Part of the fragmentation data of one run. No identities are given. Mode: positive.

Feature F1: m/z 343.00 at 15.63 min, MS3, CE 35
	324.9635	100
	162.8445	72
	306.2134	25

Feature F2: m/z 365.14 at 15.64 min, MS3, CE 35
	347.2607	100
	305.1480	93
	203.1349	21
	283.9346	7
	184.8361	6

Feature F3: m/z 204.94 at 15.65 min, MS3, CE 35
	177.0938	100
	162.9765	21
	149.0725	20
	187.0150	16
	158.9582	16
	134.9312	12
	141.0682	7

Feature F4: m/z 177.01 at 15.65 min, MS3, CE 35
	148.9072	100
	140.8037	19
	121.0885	14
	158.9696	13
	147.2287	10
	109.0804	9
	130.9486	4

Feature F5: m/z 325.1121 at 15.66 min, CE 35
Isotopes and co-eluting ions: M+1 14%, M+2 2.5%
	288.8687	100
	307.0616	28
	271.0592	27
	258.9364	19
	162.9688	17
	268.1625	12
	144.8500	10
	269.2917	8
	240.9769	8
	252.9740	7
	126.9302	7
	229.0026	6
	246.9536	5
	135.0398	5

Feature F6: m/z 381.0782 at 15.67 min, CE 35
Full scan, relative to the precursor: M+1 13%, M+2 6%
	363.1640	100
	290.3636	86
	291.2248	47
	201.0377	36
	218.9375	35
	371.8216	22
	321.1147	18
	361.9665	17
	311.1985	15
	313.3257	12
	251.9916	11
	345.3060	10
	249.2295	9
	338.0999	8
	326.9700	8
	246.9081	8
	288.9777	7
	125.0774	6
	324.8577	5
	360.3676	5

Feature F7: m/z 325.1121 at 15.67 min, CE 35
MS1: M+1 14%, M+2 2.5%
	269.1324	100
	290.0998	76
	307.8811	26
	271.9557	19
	270.2542	17
	268.2463	17
	229.9509	11
	162.9464	10
	144.9296	10
	260.1511	9
	163.9759	7
	127.0198	6
	135.9861	5
	128.0797	5
	218.1223	4

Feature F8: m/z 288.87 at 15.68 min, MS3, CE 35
	271.2009	100
	253.0239	73
	210.9115	23
	138.9681	20
	270.5865	19
	243.2397	17
	207.0209	11
	127.1638	11
	240.9798	9
	152.9528	9
	227.2515	8
	225.3846	7
	203.1291	7
	134.8912	6
	235.3334	5
	260.9999	5
	215.0464	5
	150.9011	5
	199.1296	5
	180.9385	5
	148.9960	5
	183.0236	4
	111.0728	4

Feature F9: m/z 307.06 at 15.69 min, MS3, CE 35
	289.1061	100
	270.9272	42
	241.0470	23
	253.0723	17
	199.0550	15
	289.7111	10
	242.8880	9
	218.9317	8
	210.9326	8
	203.3914	8
	246.9210	7
	261.0476	6
	170.8536	6
	152.7680	6
	259.0573	6
	169.1451	6
	144.9985	6

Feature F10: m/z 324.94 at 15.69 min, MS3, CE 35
	288.7970	100
	270.9514	38
	144.9714	36
	306.3538	29
	228.9022	24
	216.9976	23
	240.4742	21
	289.5137	19
	127.1644	11
	162.7775	11
	96.9695	7
	256.6974	5

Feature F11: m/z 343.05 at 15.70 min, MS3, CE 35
	325.0229	100
	289.0341	33

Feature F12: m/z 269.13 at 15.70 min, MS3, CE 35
	213.0735	100
	212.2798	24
	253.1155	13
	92.0063	6
	149.2508	4

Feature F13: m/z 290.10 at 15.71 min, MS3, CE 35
	244.1866	100
	242.2765	56
	270.5840	54
	272.2817	34
	226.1996	26
	161.1045	19

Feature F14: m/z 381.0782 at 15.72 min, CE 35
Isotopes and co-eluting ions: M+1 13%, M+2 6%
	363.2351	100
	290.0857	71
	291.0560	63
	219.0380	58
	200.8852	32
	249.1999	14
	303.0455	12
	344.9783	12
	307.0676	12
	311.7841	11
	327.3632	9
	236.8635	9
	321.0964	8
	275.2115	8
	205.2577	8
	298.0684	6
	334.3562	5
	195.0782	5
	198.0075	4

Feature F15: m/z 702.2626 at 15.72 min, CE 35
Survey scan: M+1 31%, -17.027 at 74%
	552.2226	100
	684.3900	76
	538.0638	53
	600.4055	34

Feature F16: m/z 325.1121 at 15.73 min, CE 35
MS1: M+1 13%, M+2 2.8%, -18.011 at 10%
	269.2497	100
	290.1125	21
	268.1636	21
	270.2932	15
	307.8534	15
	259.3229	4

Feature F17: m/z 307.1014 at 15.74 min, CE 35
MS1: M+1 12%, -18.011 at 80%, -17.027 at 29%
	289.0517	100
	271.0454	28
	261.1530	17
	242.9021	10
	162.9102	9
	229.0675	8
	279.0920	8
	247.0065	7
	144.9722	6
	240.9785	6
	219.2043	5
	116.9150	5
	259.0971	5
	199.0315	5
	217.0644	5

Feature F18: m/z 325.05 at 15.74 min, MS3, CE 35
	297.2693	100
	307.0535	72
	269.1988	69
	279.1073	65
	255.1947	36
	271.3364	33
	241.0273	28
	144.8513	26
	296.3319	19
	247.1017	13
	281.2031	12
	153.0522	9
	258.4479	9

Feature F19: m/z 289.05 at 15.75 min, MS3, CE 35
	271.0308	100
	261.0596	70
	225.0622	44
	243.1197	38
	229.0594	32
	144.9204	19
	252.9600	18
	126.9657	14
	241.0505	13
	199.0710	11
	259.1034	11
	90.9975	9
	231.1882	9
	189.1092	8
	244.9541	8
	219.0299	7
	213.1973	7
	116.9765	6
	270.2394	6
	133.2208	5

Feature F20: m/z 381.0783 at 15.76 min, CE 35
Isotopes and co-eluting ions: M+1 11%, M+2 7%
	219.0268	100
	290.3011	83
	363.2569	59
	200.9925	42
	291.2957	24
	371.8808	21
	237.1760	10
	362.2105	9
	297.3544	9
	240.1287	8
	289.0308	7
	344.6503	5
	299.2959	5
	302.9111	5
	281.2411	4
	217.7485	4

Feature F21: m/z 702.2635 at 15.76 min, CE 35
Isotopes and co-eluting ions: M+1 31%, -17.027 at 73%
	651.9294	100
	612.8578	74
	683.4390	36
	253.8755	35
	685.7061	15

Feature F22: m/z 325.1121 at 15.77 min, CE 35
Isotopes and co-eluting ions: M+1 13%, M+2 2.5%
	289.8227	100
	269.2717	88
	308.1251	34
	272.0521	29
	259.8997	24
	268.3006	17
	270.2369	16
	253.9718	11
	162.9496	11
	163.9190	10
	247.7172	9
	144.9117	8
	241.8653	8
	309.0172	5
	229.9589	5
	145.9893	5

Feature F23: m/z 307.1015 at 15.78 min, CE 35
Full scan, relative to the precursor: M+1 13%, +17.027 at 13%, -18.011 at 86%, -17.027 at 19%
	289.0451	100
	271.0170	24
	229.0522	12
	260.9048	11
	243.0464	8
	216.9460	8
	279.1022	8
	162.9127	7
	246.9843	6
	241.0298	6
	127.0078	6
	252.9781	5
	277.1910	5
	225.0607	4

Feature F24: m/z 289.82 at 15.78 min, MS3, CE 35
	272.0477	100
	244.2086	72
	117.0194	44
	253.9081	44
	229.0430	43
	224.0825	19
	109.4047	13

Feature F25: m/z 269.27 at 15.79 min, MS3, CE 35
	213.1642	100
	212.3124	14
	253.3009	9

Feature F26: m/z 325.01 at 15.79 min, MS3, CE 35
	283.2092	100
	307.0879	95
	177.2139	83
	297.3603	65
	253.2365	60
	162.9822	47
	127.0363	36
	221.3452	34
	138.7469	19

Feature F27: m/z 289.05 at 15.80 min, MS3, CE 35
	271.1055	100
	261.0981	75
	243.1182	41
	253.0958	30
	229.1377	29
	225.1594	28
	222.9066	19
	207.1460	18
	116.8338	17
	202.1647	17
	126.7405	17
	211.1596	16
	259.0412	15
	240.9259	12
	98.8269	11
	147.1068	10
	245.4147	10
	192.8559	9
	217.0245	8
	246.9765	8
	145.1017	8
	227.1182	8
	163.0862	7
	151.2499	7
	185.2426	6
	136.9901	5

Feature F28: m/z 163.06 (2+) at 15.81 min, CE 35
	144.8290	100
	116.8806	73
	134.8278	31
	126.9351	13
	114.8559	8
	102.8389	7
	96.8579	7
	84.9226	4

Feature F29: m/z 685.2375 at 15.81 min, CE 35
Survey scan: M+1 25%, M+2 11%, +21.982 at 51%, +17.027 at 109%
	667.2584	100
	325.1294	85
	666.3945	68
	505.1248	53
	479.1783	38
	342.8361	34
	438.4777	34
	486.7560	31
	241.0252	29
	435.1348	22
	326.2781	14
	437.3823	11
	541.7155	8
	363.1429	7
	649.0338	7
	306.1842	5

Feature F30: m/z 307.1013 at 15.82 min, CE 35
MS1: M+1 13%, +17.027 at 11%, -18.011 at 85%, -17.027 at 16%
	288.9510	100
	271.0104	30
	261.0268	21
	243.0041	13
	229.0719	12
	199.0554	10
	279.0148	9
	247.1132	8
	162.8784	7
	145.0523	7
	253.0621	7
	225.0546	6
	241.1529	6
	259.0332	6
	211.0969	5
	265.2316	5
	181.0742	5

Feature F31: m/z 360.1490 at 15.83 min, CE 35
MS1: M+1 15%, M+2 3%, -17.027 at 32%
	325.8598	100
	343.2500	47
	344.0443	45
	324.9829	15
	289.7902	6
	279.8511	5

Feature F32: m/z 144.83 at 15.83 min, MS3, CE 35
	126.8952	100
	84.9682	24
	98.8131	17
	114.9983	11
	83.0467	8
	86.9713	6
	68.9118	6
	108.9349	5
	101.0243	4

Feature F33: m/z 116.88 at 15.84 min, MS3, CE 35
	98.9762	100
	68.7749	29
	70.7768	15
	56.9943	4

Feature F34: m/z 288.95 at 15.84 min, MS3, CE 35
	216.9247	100
	261.1980	93
	200.5813	82
	144.7229	70
	198.7961	68
	96.9599	60
	271.2070	58
	243.1855	47
	129.0620	45
	247.2255	45
	245.0344	42
	195.0305	31
	182.9144	30
	191.5179	18
	181.4633	17
	175.0051	16
	120.8754	13
	186.6771	9

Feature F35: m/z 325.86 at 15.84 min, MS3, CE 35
	307.6013	100
	211.1321	67
	319.5755	30

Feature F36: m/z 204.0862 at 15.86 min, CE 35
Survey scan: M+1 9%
	168.0033	100
	113.9055	64
	143.9402	61
	186.0628	49
	125.9623	47
	138.0081	25
	156.0624	23
	144.9423	18
	95.8794	13
	126.9909	9
	149.9585	8
	187.0585	7
	162.0155	7
	83.9321	5

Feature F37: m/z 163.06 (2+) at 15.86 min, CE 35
	144.8657	100
	116.9130	82
	134.9267	35
	126.9550	14
	114.8904	9
	102.8024	6
	84.9870	5
	96.9055	4

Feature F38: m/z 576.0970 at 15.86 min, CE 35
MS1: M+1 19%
	485.9734	100
	456.1428	59
	557.8133	51
	396.1582	45
	413.8644	31
	395.3652	17
	294.0953	11
	516.0706	8
	324.0629	5

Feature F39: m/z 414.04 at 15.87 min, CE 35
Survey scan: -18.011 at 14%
	324.0053	100
	395.9582	32
	293.9801	30
	354.0172	5

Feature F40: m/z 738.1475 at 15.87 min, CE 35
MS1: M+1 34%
	456.0231	100
	702.0761	40
	575.7853	32
	374.0968	30
	438.1750	28
	293.9398	24
	275.9773	22
	618.9243	20
	517.3087	15
	677.5292	15
	720.0079	14
	396.0660	13
	486.1000	10
	648.2405	10
	679.1243	7

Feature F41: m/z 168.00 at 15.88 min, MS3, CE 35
	125.9327	100
	110.0423	85
	149.9189	81
	138.0285	26
	126.7544	14
	107.9606	5
	140.0771	5
	122.0116	4
	109.0730	4

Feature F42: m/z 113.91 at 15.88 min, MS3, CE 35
	95.9587	100

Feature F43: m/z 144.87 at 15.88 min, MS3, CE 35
	126.9333	100
	84.8967	54
	98.7842	27
	114.8180	17
	70.8751	11
	97.0337	6
	109.0052	6
	102.9697	5

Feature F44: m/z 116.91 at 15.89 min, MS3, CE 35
	98.8740	100
	68.8432	35
	70.8621	13

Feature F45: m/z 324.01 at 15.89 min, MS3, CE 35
	288.0152	100
	233.9921	82
	305.9952	68
	269.9552	28
	257.9890	17
	239.9792	7
	251.9402	7
	257.3668	6
	227.8842	6
	186.0505	6
	246.8714	5
	203.8513	5
	215.8339	5

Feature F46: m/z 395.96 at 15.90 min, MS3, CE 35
	377.8310	100
	366.1079	39
	306.1158	36
	347.9080	20
	359.6081	17
	360.2114	13
	287.9940	12
	270.3815	11
	246.9806	10
	378.4757	10
	279.1230	6
	253.9003	5

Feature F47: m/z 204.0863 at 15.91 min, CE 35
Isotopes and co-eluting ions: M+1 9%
	167.9399	100
	186.0155	56
	113.9684	50
	143.9582	49
	125.9470	33
	156.0254	20
	137.9542	18
	144.9536	15
	95.8971	12
	187.0862	8
	126.9957	8
	149.9243	7
	83.9530	5

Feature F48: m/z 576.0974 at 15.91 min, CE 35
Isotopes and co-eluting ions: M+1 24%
	486.0927	100
	396.0594	92
	456.0624	57
	557.2697	51
	414.0980	45
	558.1209	34
	294.0183	22
	395.1224	17
	324.1075	15
	516.1307	11
	398.2189	9
	404.2237	6
	355.1870	6
	540.0712	4

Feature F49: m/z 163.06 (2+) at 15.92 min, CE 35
	144.8513	100
	116.9389	82
	134.9144	27
	126.8581	15
	102.8690	8
	114.8504	7
	96.8764	6

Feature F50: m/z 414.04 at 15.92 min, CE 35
	323.9926	100
	395.9265	35
	294.0244	23
	366.1330	6
	353.9871	6
	395.2967	5
	377.8404	5

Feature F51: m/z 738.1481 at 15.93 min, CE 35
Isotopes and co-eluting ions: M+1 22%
	456.2501	100
	576.1212	54
	486.1267	49
	557.9510	42
	396.0208	40
	719.8687	30
	341.8445	15
	468.0422	13
	352.1144	12
	437.9536	12
	678.7380	9
	522.3444	8
	689.8360	7
	701.9858	6
	424.9568	6
	498.8810	6
	515.6990	5
	510.2234	4

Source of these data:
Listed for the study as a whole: food metagenome, blank sample
MS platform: LTQ-FT (Thermo Fisher Scientific)
Sample: food: Lactic acid bacteria beverages; organism: food metagenome
Study: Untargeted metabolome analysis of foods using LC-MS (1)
